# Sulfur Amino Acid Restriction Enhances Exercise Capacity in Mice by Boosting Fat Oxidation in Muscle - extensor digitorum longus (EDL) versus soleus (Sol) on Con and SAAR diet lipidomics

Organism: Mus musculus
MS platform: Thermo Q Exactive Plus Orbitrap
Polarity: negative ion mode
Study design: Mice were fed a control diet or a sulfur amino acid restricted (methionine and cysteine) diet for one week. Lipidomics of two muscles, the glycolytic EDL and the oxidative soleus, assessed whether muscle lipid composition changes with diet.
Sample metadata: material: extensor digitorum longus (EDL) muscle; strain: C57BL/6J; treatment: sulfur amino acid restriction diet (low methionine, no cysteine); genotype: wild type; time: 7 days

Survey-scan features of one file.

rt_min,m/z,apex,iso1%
5.62,279.858,2.7e4,-
5.62,317.977,2.4e4,-
5.65,225.846,3.2e4,-
5.65,298.833,3.2e4,-
5.65,286.000,2.0e4,-
5.67,283.110,6.5e4,-
5.67,255.101,4.4e4,-
5.67,216.899,3.8e4,-
5.67,217.104,3.0e4,-
5.67,461.204,2.5e4,-
5.67,402.133,1.9e4,-
5.67,281.863,1.8e4,-
5.70,202.026,2.2e4,-
5.70,293.993,2.1e4,-
5.70,337.203,2.0e4,-
5.73,427.198,1.8e4,-
5.75,325.826,2.1e4,-
5.75,475.220,1.9e4,-
5.78,421.172,3.4e4,-
5.78,300.830,3.3e4,-
5.78,651.324,2.6e4,-
5.80,257.952,2.4e4,-
5.83,327.823,2.1e4,-
5.88,216.810,4.0e4,-
5.88,527.227,2.9e4,-
5.88,653.340,2.2e4,-
5.88,281.213,1.6e4,-
5.90,241.884,1.9e4,-
5.90,790.540,1.7e4,-
5.90,515.250,1.7e4,-
5.93,492.254,3.3e4,-
5.93,554.246,2.3e4,-
5.96,545.297,2.4e4,-
5.96,257.948,1.8e4,-
5.96,325.129,1.5e4,-
5.98,299.820,2.9e4,-
5.98,536.024,2.3e4,-
5.98,365.197,1.8e4,-
5.98,375.166,1.7e4,-
6.01,577.287,3.3e4,-
6.03,477.270,2.4e4,-
6.03,359.878,2.0e4,-
6.06,453.190,3.7e4,-
6.06,412.162,2.7e4,-
6.06,421.187,1.9e4,-
6.06,240.161,1.7e4,-
6.08,280.984,5.4e4,-
6.08,217.108,4.4e4,-
6.08,463.220,2.7e4,-
6.11,298.943,1.0e5,-
6.11,611.292,2.4e4,-
6.11,538.020,2.0e4,-
6.13,413.155,3.5e4,-
6.13,537.256,3.4e4,-
6.13,359.850,2.1e4,-
6.13,425.219,2.0e4,-
6.13,545.260,1.9e4,-
6.16,718.315,6.1e4,36
6.16,473.987,3.5e4,-
6.16,475.984,3.3e4,-
6.16,635.329,2.5e4,-
6.16,693.294,2.3e4,-
6.16,299.026,1.9e4,-
6.16,226.145,1.6e4,-
6.16,547.312,1.5e4,-
6.18,803.393,8.9e4,41
6.18,691.296,5.9e4,-
6.18,877.430,3.6e4,-
6.18,765.333,3.2e4,-
6.18,499.196,2.3e4,-
6.18,433.246,2.2e4,-
6.18,519.245,2.2e4,-
6.18,663.285,2.0e4,-
6.18,709.367,1.9e4,-
6.21,644.278,1.1e5,33
6.21,561.292,2.9e4,-
6.21,526.215,2.4e4,-
6.21,225.077,2.3e4,-
6.21,401.255,1.7e4,-
6.21,229.181,1.7e4,-
6.23,345.229,3.2e4,-
6.26,297.171,1.1e5,21
6.26,637.309,2.6e4,-
6.26,381.193,2.4e4,-
6.28,477.214,1.1e5,29
6.28,492.015,3.8e4,-
6.28,563.308,2.0e4,-
6.31,713.361,1.0e5,36
6.31,787.398,5.1e4,54
6.31,490.018,4.4e4,-
6.31,834.530,3.2e4,-
6.31,861.435,2.6e4,-
6.31,711.346,1.9e4,-
6.31,619.335,1.7e4,-
6.33,628.283,4.5e4,-
6.33,492.254,2.9e4,-
6.33,425.159,2.4e4,-
6.36,405.015,4.6e4,-
6.36,601.265,4.0e4,-
6.36,702.320,3.3e4,-
6.36,675.302,3.1e4,-
6.36,529.265,2.3e4,-
6.36,417.250,1.9e4,-
6.36,545.261,1.7e4,-
6.38,461.204,5.5e4,-
6.38,697.366,3.9e4,-
6.38,254.177,3.2e4,-
6.38,286.145,2.7e4,-
6.38,208.062,1.8e4,-
6.41,496.204,8.1e4,-
6.41,403.018,5.1e4,-
6.41,605.319,3.1e4,-
6.41,523.276,2.6e4,-
6.41,503.287,2.6e4,-
6.41,479.215,2.3e4,-
6.41,573.292,2.0e4,-
6.41,603.262,2.0e4,-
6.41,325.130,1.7e4,-
6.43,491.251,1.1e5,-
6.43,551.271,7.3e4,34
6.43,623.330,6.4e4,31
6.43,216.132,2.8e4,-
6.43,511.276,2.7e4,-
6.43,771.403,2.6e4,-
6.43,508.010,2.5e4,-
6.43,506.013,2.4e4,-
6.43,270.180,1.9e4,-
6.43,226.182,1.9e4,-
6.46,527.227,5.8e4,-
6.46,554.246,4.9e4,-
6.46,473.276,3.2e4,-
6.46,318.981,2.5e4,-
6.46,681.371,1.8e4,-
6.46,529.224,1.7e4,-
6.48,273.171,4.5e4,-
6.48,351.182,2.5e4,-
6.48,337.239,2.3e4,-
6.48,457.151,2.3e4,-
6.48,398.032,2.3e4,-
6.51,518.013,3.7e4,-
6.51,437.240,3.0e4,-
6.51,549.256,2.9e4,-
6.51,520.010,2.8e4,-
6.51,515.287,2.7e4,-
6.51,917.461,2.4e4,-
6.51,585.271,1.9e4,-
6.51,543.281,1.7e4,-
6.53,843.425,4.4e4,-
6.53,305.140,3.6e4,-
6.53,453.250,1.8e4,-
6.56,549.292,6.9e4,29
6.56,793.383,6.8e4,50
6.56,769.388,5.3e4,41
6.56,268.192,3.2e4,-
6.56,362.982,2.2e4,-
6.58,273.063,4.4e4,-
6.58,275.166,3.4e4,-
6.58,755.372,2.4e4,-
6.58,485.240,2.3e4,-
6.58,259.036,1.8e4,-
6.58,411.203,1.5e4,-
6.61,533.297,3.4e4,-
6.61,217.145,2.5e4,-
6.61,412.967,2.2e4,-
6.61,612.289,2.2e4,-
6.61,256.192,2.0e4,-
6.61,333.156,2.0e4,-
6.61,335.150,1.6e4,-
6.61,315.161,1.5e4,-
6.63,368.977,5.6e4,-
6.63,230.148,3.2e4,-
6.63,607.334,2.8e4,-
6.63,395.208,2.0e4,-
6.63,731.327,1.9e4,-
6.66,477.236,1.1e5,23
6.66,575.308,2.6e4,-
6.66,453.190,2.6e4,-
6.66,758.347,2.4e4,-
6.66,587.307,2.4e4,-
6.66,275.129,2.0e4,-
6.68,325.166,9.5e4,-
6.68,287.187,5.0e4,-
6.68,297.048,4.4e4,-
6.68,211.036,3.3e4,-
6.68,827.429,2.5e4,-
6.68,591.339,1.9e4,-
6.68,571.313,1.8e4,-
6.68,308.159,1.6e4,-
6.68,355.196,1.6e4,-
6.68,316.185,1.6e4,-
6.71,695.351,6.2e4,-
6.71,295.192,4.3e4,-
6.71,457.281,3.6e4,-
6.71,578.071,3.2e4,-
6.71,601.323,3.0e4,-
6.71,753.393,2.8e4,-
6.71,327.164,2.4e4,-
6.71,231.103,1.8e4,-
6.71,439.234,1.6e4,-
6.73,349.203,5.9e4,-
6.73,681.335,4.7e4,41
6.73,679.356,3.5e4,-
6.73,580.068,2.9e4,-
6.73,589.324,2.3e4,-
6.73,599.248,2.3e4,-
6.76,369.192,8.6e4,-
6.76,665.340,2.6e4,-
6.76,485.276,2.5e4,-
6.76,309.135,2.4e4,-
6.76,524.232,2.3e4,-
6.78,453.205,1.1e5,26
6.78,270.208,6.1e4,-
6.78,591.303,3.8e4,-
6.78,623.293,3.7e4,-
6.78,329.140,3.6e4,-
6.78,213.016,3.4e4,-
6.78,387.239,3.3e4,-
6.78,657.291,2.8e4,-
6.78,225.186,1.9e4,-
6.80,279.126,5.2e4,-
6.80,621.314,4.9e4,-
6.80,285.127,3.7e4,-
6.80,497.218,3.6e4,-
6.80,345.147,3.4e4,-
6.80,409.223,2.9e4,-
6.80,626.268,2.5e4,-
6.80,559.313,2.3e4,-
6.80,516.031,1.9e4,-
6.80,317.140,1.9e4,-
6.83,251.129,1.0e5,-
6.83,321.207,7.9e4,-
6.83,355.213,6.0e4,-
6.83,343.045,5.6e4,-
6.83,412.014,5.1e4,-
6.83,285.063,4.5e4,-
6.83,373.046,3.8e4,-
6.83,241.039,3.6e4,-
6.83,303.031,3.4e4,-
6.83,684.310,3.3e4,-
6.83,517.302,3.1e4,-
6.83,551.271,2.9e4,-
6.83,404.105,2.6e4,-
6.83,453.286,2.6e4,-
6.83,231.160,2.5e4,-
6.83,334.211,2.5e4,-
6.83,573.329,2.3e4,-
6.83,326.170,2.1e4,-
6.83,251.093,2.1e4,-
6.83,444.033,2.0e4,-
6.83,250.015,2.0e4,-
6.85,311.151,9.4e4,-
6.85,313.203,8.0e4,-
6.85,291.124,2.8e4,-
6.85,469.281,2.5e4,-
6.85,282.208,1.9e4,-
6.85,448.046,1.7e4,-
6.88,463.234,6.2e4,-
6.88,539.229,4.9e4,-
6.88,341.985,4.8e4,-
6.88,659.324,3.9e4,-
6.88,439.270,2.9e4,-
6.88,368.025,2.7e4,-
6.88,472.009,2.7e4,-
6.88,695.301,2.4e4,-
6.88,425.255,2.3e4,-
6.88,529.302,1.8e4,-
6.90,229.181,1.1e5,-
6.90,315.218,8.5e4,-
6.90,359.187,6.6e4,-
6.90,357.229,5.4e4,-
6.90,383.244,5.0e4,-
6.90,329.197,5.0e4,-
6.90,235.122,4.8e4,-
6.90,471.297,2.9e4,-
6.90,520.263,2.3e4,-
6.90,345.156,2.0e4,-
6.93,297.207,8.7e4,-
6.93,351.217,6.9e4,-
6.93,289.145,3.3e4,-
6.93,610.273,3.1e4,-
6.93,352.213,2.9e4,-
6.93,583.253,2.7e4,-
6.93,315.161,2.6e4,-
6.93,442.318,2.4e4,-
6.93,223.171,2.3e4,-
6.93,363.182,2.3e4,-
6.93,715.486,2.2e4,-
6.95,251.166,9.9e4,-
6.95,325.202,9.5e4,-
6.95,607.298,8.8e4,36
6.95,422.328,8.3e4,34
6.95,339.182,7.9e4,-
6.95,775.372,6.6e4,56
6.95,535.292,4.6e4,-
6.95,367.249,4.4e4,-
6.95,224.137,3.3e4,-
6.95,222.925,2.8e4,-
6.95,668.314,2.7e4,-
6.95,503.287,2.5e4,-
6.95,415.271,2.4e4,-
6.95,497.312,2.4e4,-
6.98,295.138,6.3e4,-
6.98,311.187,4.6e4,-
6.98,512.960,3.3e4,-
6.98,463.003,2.4e4,-
6.98,483.297,2.3e4,-
6.98,259.192,2.2e4,-
6.98,343.140,2.0e4,-
7.00,343.213,1.1e5,21
7.00,519.260,9.3e4,-
7.00,460.029,8.6e4,-
7.00,511.234,7.5e4,33
7.00,402.007,5.5e4,-
7.00,299.027,4.5e4,-
7.00,328.221,3.2e4,-
7.00,427.270,3.2e4,-
7.00,443.265,2.9e4,-
7.00,470.013,2.8e4,-
7.00,626.071,2.8e4,-
7.00,628.068,2.7e4,-
7.00,528.225,2.7e4,-
7.00,435.985,2.6e4,-
7.00,266.213,2.3e4,-
7.00,459.297,2.1e4,-
7.00,275.150,1.8e4,-
7.02,391.978,5.3e4,-
7.02,347.187,4.5e4,-
7.02,385.260,4.4e4,-
7.02,345.171,3.0e4,-
7.02,501.308,2.6e4,-
7.02,459.033,2.5e4,-
7.02,415.753,2.3e4,-
7.05,399.276,5.3e4,-
7.05,441.286,4.8e4,-
7.05,319.155,4.3e4,-
7.05,353.233,4.1e4,-
7.05,351.135,3.8e4,-
7.05,321.133,3.6e4,-
7.05,773.528,3.3e4,-
7.05,761.356,3.2e4,-
7.05,401.255,2.8e4,-
7.05,245.176,2.7e4,-
7.05,365.234,2.7e4,-
7.07,239.165,1.0e5,-
7.07,247.134,4.1e4,-
7.07,293.340,2.9e4,-
7.07,373.260,2.8e4,-
7.07,248.080,2.7e4,-
7.07,457.183,2.6e4,-
7.07,355.195,2.3e4,-
7.07,317.176,1.7e4,-
7.10,835.428,9.1e4,55
7.10,311.975,5.1e4,-
7.10,569.254,3.7e4,-
7.10,269.082,3.4e4,-
7.10,437.209,2.3e4,-
7.10,217.124,2.1e4,-
7.10,423.276,2.0e4,-
7.10,252.169,1.8e4,-
7.12,329.234,1.1e5,-
7.12,299.166,7.7e4,-
7.12,397.260,6.1e4,-
7.12,413.255,5.2e4,-
7.12,369.228,5.2e4,-
7.12,339.217,4.9e4,-
7.12,411.275,2.9e4,-
7.12,208.106,2.9e4,-
7.14,395.244,8.8e4,-
7.14,355.249,8.7e4,-
7.14,329.153,8.2e4,-
7.14,458.011,7.6e4,-
7.14,418.041,5.9e4,-
7.14,500.059,4.9e4,-
7.14,331.249,4.6e4,-
7.14,205.123,4.5e4,-
7.14,371.199,4.5e4,-
7.14,455.302,3.7e4,-
7.14,420.038,3.6e4,-
7.14,429.286,3.5e4,-
7.14,425.291,3.5e4,-
7.14,461.312,3.3e4,-
7.14,212.138,3.2e4,-
7.14,389.161,2.6e4,-
7.14,359.244,2.4e4,-
7.17,585.289,9.3e4,-
7.17,559.331,8.5e4,55
7.17,225.186,6.4e4,-
7.17,553.284,5.8e4,-
7.17,356.172,5.6e4,-
7.17,378.154,3.9e4,-
7.17,417.227,3.7e4,-
7.17,261.150,3.6e4,-
7.17,443.302,3.1e4,-
7.17,457.317,3.0e4,-
7.17,377.258,3.0e4,-
7.17,485.312,2.9e4,-
7.17,341.281,2.7e4,-
7.17,393.228,2.7e4,-
7.17,409.260,2.4e4,-
7.19,237.150,9.3e4,-
